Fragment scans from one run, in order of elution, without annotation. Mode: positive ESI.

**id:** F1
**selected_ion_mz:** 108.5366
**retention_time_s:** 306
    m/z (Th)            I
=========================
     97.5143          387
     98.5107          999

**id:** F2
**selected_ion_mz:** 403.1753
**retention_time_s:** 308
    m/z (Th)            I
=========================
     95.0856          139
    109.1006          139
    149.0958          122
    159.1012          130
    172.1099          154
    187.1441          159
    191.1054          146
    312.2235          149
    315.1564          127
    403.1733          999

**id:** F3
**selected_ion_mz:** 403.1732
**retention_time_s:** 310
    m/z (Th)            I
=========================
    123.0404          565
    146.1082          598
    263.0834          500
    281.1698          565
    301.0807          524
    340.0178          508
    401.1776          475
    401.2334          500
    401.2772          557
    403.1738          999

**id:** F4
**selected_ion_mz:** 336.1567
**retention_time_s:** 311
    m/z (Th)            I
=========================
    123.1198          722
    156.1387          676
    176.0731          876
    207.1109          922
    223.1388          768
    225.0851          692
    240.2321          738
    248.0876          784
    334.1999          722
    336.1580          999

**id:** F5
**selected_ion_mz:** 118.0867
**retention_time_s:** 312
    m/z (Th)            I
=========================
     82.0146          133
    118.0871          999

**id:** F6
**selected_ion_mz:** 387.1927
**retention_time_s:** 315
    m/z (Th)            I
=========================
    175.0155          782
    175.9624          298
    227.1598          272
    231.0896          267
    250.1868          298
    275.0716          262
    281.2133          262
    312.1218          338
    331.1288          999
    387.1963          570

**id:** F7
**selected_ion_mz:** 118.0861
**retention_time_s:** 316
    m/z (Th)            I
=========================
    118.0868          999
    118.2911          112

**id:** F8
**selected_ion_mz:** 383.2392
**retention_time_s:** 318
    m/z (Th)            I
=========================
     82.9425          312
     87.0421          335
    193.1554          329
    195.0220          340
    242.1213          352
    265.1478          251
    349.2101          296
    363.2155          296
    381.2648          268
    383.2359          999

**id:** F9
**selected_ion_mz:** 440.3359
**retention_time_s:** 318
    m/z (Th)            I
=========================
     97.0966          388
    153.1277          664
    205.1215          329
    279.2260          434
    339.1714          460
    381.2659          440
    405.2571          408
    425.3086          348
    426.1494          361
    440.3382          999

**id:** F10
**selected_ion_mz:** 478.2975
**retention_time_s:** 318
    m/z (Th)            I
=========================
    169.1211          356
    223.0733          384
    224.1405          350
    245.1382          508
    245.1747          344
    273.1780          350
    358.2618          333
    397.2239          339
    443.2650          999
    476.2054          333

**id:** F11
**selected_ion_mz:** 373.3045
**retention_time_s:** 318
    m/z (Th)            I
=========================
    107.0475          303
    123.0800          330
    161.1387          271
    173.1310          313
    254.2117          303
    254.2455          999
    255.2475          484
    268.2640          579
    293.2128          276
    331.2300          287

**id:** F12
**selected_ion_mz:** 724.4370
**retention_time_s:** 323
    m/z (Th)            I
=========================
    209.0809          190
    360.1269          198
    392.2846          198
    393.3073          378
    436.4376          157
    437.1904          999
    437.2478          223
    438.1971          539
    486.4679          254
    493.2568          195

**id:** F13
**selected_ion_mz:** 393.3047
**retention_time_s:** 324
    m/z (Th)            I
=========================
    109.0602          477
    110.0695          999
    147.1023          612
    149.0254          504
    152.0817          567
    182.0798          513
    339.1863          531
    341.2764          477
    356.8712          657
    391.2223          621

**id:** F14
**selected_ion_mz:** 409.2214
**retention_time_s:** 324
    m/z (Th)            I
=========================
     97.1006          311
     99.0496          431
    151.1515          335
    222.0266          467
    234.1153          263
    332.7370          275
    358.8756          383
    382.3087          269
    391.3542          263
    409.2240          999

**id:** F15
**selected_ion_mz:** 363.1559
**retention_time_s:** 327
    m/z (Th)            I
=========================
    125.0286          430
    193.1473          471
    219.1744          333
    232.1515          495
    235.2086          422
    235.2299          414
    263.2351          366
    311.2618          439
    325.2839          374
    363.1595          999

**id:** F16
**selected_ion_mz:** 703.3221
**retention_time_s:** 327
    m/z (Th)            I
=========================
    117.0919          460
    155.1046          411
    167.1030          429
    199.1666          386
    335.2183          380
    337.1830          429
    363.1608          999
    364.1606          968
    540.5149          417
    619.7502          558

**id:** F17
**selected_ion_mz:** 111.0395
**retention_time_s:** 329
    m/z (Th)            I
=========================
     82.0236          917
     87.0056          999
     92.0513          753
     99.0117          985
    100.0314          944
    111.0394          944

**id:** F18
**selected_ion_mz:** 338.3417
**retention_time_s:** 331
    m/z (Th)            I
=========================
    114.0913          568
    123.0802          799
    143.1130          999
    213.1741          553
    235.1325          415
    278.1382          891
    297.1135          568
    297.9159          645
    321.3094          676
    338.3413          630

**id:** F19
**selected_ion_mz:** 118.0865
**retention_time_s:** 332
    m/z (Th)            I
=========================
     78.7584           26
    118.0859          999

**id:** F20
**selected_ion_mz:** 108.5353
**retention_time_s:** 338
    m/z (Th)            I
=========================
     87.0013          329
     90.5563          106
     92.1848          212
     98.0136          368
     98.5135          999
     99.9578          234

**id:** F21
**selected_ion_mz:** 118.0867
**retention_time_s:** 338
    m/z (Th)            I
=========================
    107.5170          120
    118.0874          999

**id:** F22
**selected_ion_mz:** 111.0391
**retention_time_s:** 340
    m/z (Th)            I
=========================
     87.0051          415
     87.5027          315
     88.0232          444
     88.5304          339
     90.5261          438
     98.5110          999
     99.5092          380
     99.5301          409
    100.5490          368
    111.0394          432

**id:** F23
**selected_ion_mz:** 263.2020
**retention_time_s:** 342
    m/z (Th)            I
=========================
    127.1379          319
    128.9555          395
    167.1081          368
    169.1237          513
    179.1117          319
    185.1154          305
    245.1903          278
    247.1147          291
    252.1400          354
    263.2004          999

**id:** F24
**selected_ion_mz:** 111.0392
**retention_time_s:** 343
    m/z (Th)            I
=========================
     79.0162          999
     90.0085          774
     96.0076          633
     97.0281          943
     98.0293          985
     98.9388          281
     99.0140          844
    111.0372          774

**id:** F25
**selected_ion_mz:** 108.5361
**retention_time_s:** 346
    m/z (Th)            I
=========================
     87.0013          306
     98.5116          999

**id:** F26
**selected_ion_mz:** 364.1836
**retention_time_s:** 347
    m/z (Th)            I
=========================
    133.1015          261
    137.1314          265
    181.1635          291
    183.1140          265
    193.0230          321
    251.0333          243
    252.0896          243
    283.2246          999
    329.2646          287
    330.2774          256

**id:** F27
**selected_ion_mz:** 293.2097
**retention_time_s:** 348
    m/z (Th)            I
=========================
     86.9847          892
     95.0876          874
    101.0640          785
    165.1635          767
    183.1922          785
    201.1834          981
    206.2480          999
    223.1746          892
    257.1931          981
    261.2234          803

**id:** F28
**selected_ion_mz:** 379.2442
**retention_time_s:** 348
    m/z (Th)            I
=========================
    120.0533          393
    137.1315          418
    162.0790          450
    185.0967          565
    203.1507          426
    245.0101          418
    247.2056          540
    299.2419          442
    317.2069          540
    363.1747          999

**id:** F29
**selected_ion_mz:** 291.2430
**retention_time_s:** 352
    m/z (Th)            I
=========================
    109.1101          590
    135.1136          554
    137.1291          436
    163.1436          990
    177.0611          545
    248.2724          590
    255.2472          536
    273.1807          545
    275.2480          581
    291.2434          999

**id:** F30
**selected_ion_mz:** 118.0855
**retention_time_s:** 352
    m/z (Th)            I
=========================
     99.9459          178
    118.0864          999

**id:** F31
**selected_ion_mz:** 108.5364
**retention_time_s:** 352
    m/z (Th)            I
=========================
     86.0269          280
     96.0086          182
     98.5129          999

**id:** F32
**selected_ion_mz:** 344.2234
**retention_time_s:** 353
    m/z (Th)            I
=========================
     99.0357          635
    104.0798          541
    111.0791          593
    199.0403          583
    237.1822          614
    245.2059          552
    267.2367          635
    282.3378          999
    328.1980          562
    344.2206          552

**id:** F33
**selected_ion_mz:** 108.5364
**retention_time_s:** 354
    m/z (Th)            I
=========================
     79.0179          282
     90.5222          272
     96.0077          359
     98.5110          999

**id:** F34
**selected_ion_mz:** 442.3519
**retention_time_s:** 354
    m/z (Th)            I
=========================
    111.0812          286
    144.1015          278
    145.0983          240
    189.1155          282
    204.0724          257
    295.2282          336
    375.0053          274
    401.1697          249
    437.1938          299
    442.3507          999

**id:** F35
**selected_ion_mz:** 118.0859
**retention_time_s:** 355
    m/z (Th)            I
=========================
    118.0446          178
    118.0847          999

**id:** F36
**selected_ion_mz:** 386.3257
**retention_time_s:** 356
    m/z (Th)            I
=========================
     93.0687          379
    147.0324          418
    189.1374          385
    243.2311          411
    299.0697          424
    309.2144          457
    349.1956          379
    371.2538          424
    384.3260          372
    386.3304          999

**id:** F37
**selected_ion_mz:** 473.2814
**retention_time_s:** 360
    m/z (Th)            I
=========================
    133.0856          742
    159.0889          532
    179.1093          522
    187.0927          504
    268.9459          513
    278.1384          495
    374.9981          541
    393.3265          999
    417.1820          532
    432.8284          486

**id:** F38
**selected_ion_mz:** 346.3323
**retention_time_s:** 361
    m/z (Th)            I
=========================
    122.8774          623
    135.9260          534
    224.0814          574
    273.1121          682
    298.3108          574
    303.1648          712
    328.3210          574
    329.2257          534
    344.2823          554
    346.3350          999

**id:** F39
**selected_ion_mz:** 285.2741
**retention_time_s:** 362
    m/z (Th)            I
=========================
     95.0857          594
    137.1316          450
    155.1073          495
    167.1469          459
    208.1797          468
    221.1894          432
    223.2092          999
    251.2023          396
    270.2156          531
    285.2719          423

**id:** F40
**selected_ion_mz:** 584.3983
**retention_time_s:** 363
    m/z (Th)            I
=========================
    173.1600          278
    255.1193          282
    256.2733          301
    291.2456          347
    379.2405          273
    411.1053          287
    503.3538          999
    505.3593          365
    569.4216          291
    582.4407          301

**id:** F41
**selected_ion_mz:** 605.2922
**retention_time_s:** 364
    m/z (Th)            I
=========================
    123.1154           89
    163.1335           91
    197.1183           80
    227.2047           81
    321.1632           79
    448.5310          103
    485.3402          174
    487.1217           77
    590.3451           86
    605.2950          999

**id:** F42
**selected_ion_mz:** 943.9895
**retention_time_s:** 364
    m/z (Th)            I
=========================
    158.9659          363
    231.2106          428
    279.0839          434
    291.1845          309
    333.1688          315
    537.2479          315
    549.3228          357
    847.5889          357
    896.3478          321
    943.9860          999

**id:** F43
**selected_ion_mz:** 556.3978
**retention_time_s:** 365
    m/z (Th)            I
=========================
    143.1082          484
    177.1194          436
    227.1958          563
    227.2197          420
    277.1014          412
    307.1929          444
    307.2626          468
    390.2951          476
    397.2457          428
    521.3053          999

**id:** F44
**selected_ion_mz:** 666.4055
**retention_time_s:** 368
    m/z (Th)            I
=========================
    161.1337          403
    164.0691          485
    169.0824          440
    221.1359          522
    227.1956          432
    251.1530          529
    267.0482          440
    544.3896          462
    586.4482          999
    664.3445          403

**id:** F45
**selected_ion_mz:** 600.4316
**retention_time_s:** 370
    m/z (Th)            I
=========================
    122.0434          596
    196.1230          578
    215.1608          513
    227.2011          852
    270.8428          697
    333.1430          999
    383.7480          586
    526.7109          605
    577.1794          578
    582.8528          697

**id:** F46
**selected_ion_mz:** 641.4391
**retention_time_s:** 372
    m/z (Th)            I
=========================
    133.0870          512
    173.1364          640
    199.1245          598
    210.1228          640
    227.2016          999
    227.2376          546
    295.1804          658
    333.1455          512
    413.1269          529
    450.1320          538

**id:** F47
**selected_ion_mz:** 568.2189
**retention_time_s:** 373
    m/z (Th)            I
=========================
    149.0591          999
    150.0855          219
    175.1328          353
    193.0883          261
    271.1672          215
    288.2071          222
    341.1034          667
    349.1550          201
    354.1989          222
    563.8285          194

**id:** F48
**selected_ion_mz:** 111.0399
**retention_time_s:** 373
    m/z (Th)            I
=========================
     88.0261          539
     96.0106          999
     96.0827          113
     99.0140          531
     99.0991          205
    108.0165          517

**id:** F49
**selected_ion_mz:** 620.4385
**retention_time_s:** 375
    m/z (Th)            I
=========================
     89.0579          692
    174.0716          397
    215.0270          474
    311.1884          999
    329.2472          410
    495.0691          442
    555.3076          416
    604.1912          423
    617.4071          435
    620.4438          794

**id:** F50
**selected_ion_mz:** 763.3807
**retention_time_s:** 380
    m/z (Th)            I
=========================
    146.9794          231
    245.1345          227
    283.2706          250
    301.2051          235
    321.1438          362
    365.1352          358
    419.2672          291
    421.2313          999
    422.2300          447
    588.3037          253

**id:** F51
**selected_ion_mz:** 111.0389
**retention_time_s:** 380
    m/z (Th)            I
=========================
     87.8955          637
     88.0242          999
     90.0048          825
     99.0180          927

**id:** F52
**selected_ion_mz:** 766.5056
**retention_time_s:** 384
    m/z (Th)            I
=========================
    117.0962          296
    146.0914          209
    249.1313          250
    260.8890          215
    263.1222          218
    291.2360          235
    451.2249          289
    471.2472          206
    507.8132          206
    766.5104          999

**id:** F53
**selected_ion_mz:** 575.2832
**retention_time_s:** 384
    m/z (Th)            I
=========================
    177.1098           68
    193.0395           68
    205.1216           74
    207.1795           81
    215.1026           74
    221.1418           75
    265.1091           90
    371.2345           70
    573.2606           82
    575.2837          999

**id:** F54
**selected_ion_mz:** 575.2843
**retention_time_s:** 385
    m/z (Th)            I
=========================
     89.0568           66
     97.1026           65
    171.1048           76
    176.1524           69
    308.7210           80
    340.2234           65
    455.3304          153
    495.3359           94
    495.3886           75
    575.2841          999

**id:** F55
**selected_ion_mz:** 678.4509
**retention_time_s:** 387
    m/z (Th)            I
=========================
    103.0502          323
    117.0877          504
    133.0839          476
    247.2049          676
    331.2328          314
    363.2539          333
    557.4553          414
    669.9393          623
    670.4275          352
    678.4507          999

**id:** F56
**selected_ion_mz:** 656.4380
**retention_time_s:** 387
    m/z (Th)            I
=========================
     88.0466          304
    331.1762          233
    374.7979          248
    561.3940          999
    562.3985          345
    574.6138          221
    575.4139          377
    647.9210          424
    648.4267          330
    656.4409          687

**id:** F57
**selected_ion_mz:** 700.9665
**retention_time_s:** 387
    m/z (Th)            I
=========================
    131.0660          524
    133.0870          862
    153.0911          491
    189.1239          548
    371.1928          524
    371.2847          483
    376.7555          508
    605.4277          999
    692.4622          491
    695.9243          491

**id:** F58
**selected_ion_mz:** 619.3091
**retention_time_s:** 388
    m/z (Th)            I
=========================
    133.0881           78
    146.0986           48
    155.1839           42
    318.1811           42
    439.3247           45
    499.3558           88
    500.3698           74
    539.4171           58
    617.3650           65
    619.3080          999

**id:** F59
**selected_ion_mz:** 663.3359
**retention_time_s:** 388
    m/z (Th)            I
=========================
    205.1302           66
    245.1450           75
    543.3828          157
    544.3808           75
    561.3971           92
    562.4067           78
    563.4028           80
    584.4429           94
    661.4453          100
    663.3359          999

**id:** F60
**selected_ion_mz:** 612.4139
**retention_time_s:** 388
    m/z (Th)            I
=========================
     89.0586          357
    165.0918          411
    227.1978          773
    247.2042          452
    517.3759          448
    531.3866          999
    532.3842          601
    597.4313          362
    603.8954          615
    604.4051          570

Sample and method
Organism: Homo sapiens
Acquired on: maXis
This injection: method: C18 positive ESI, maXis Q-TOF; clinical group: healthy; time: week 5.5; material: skin swab, Face; treatment: common beauty products applied
Dataset: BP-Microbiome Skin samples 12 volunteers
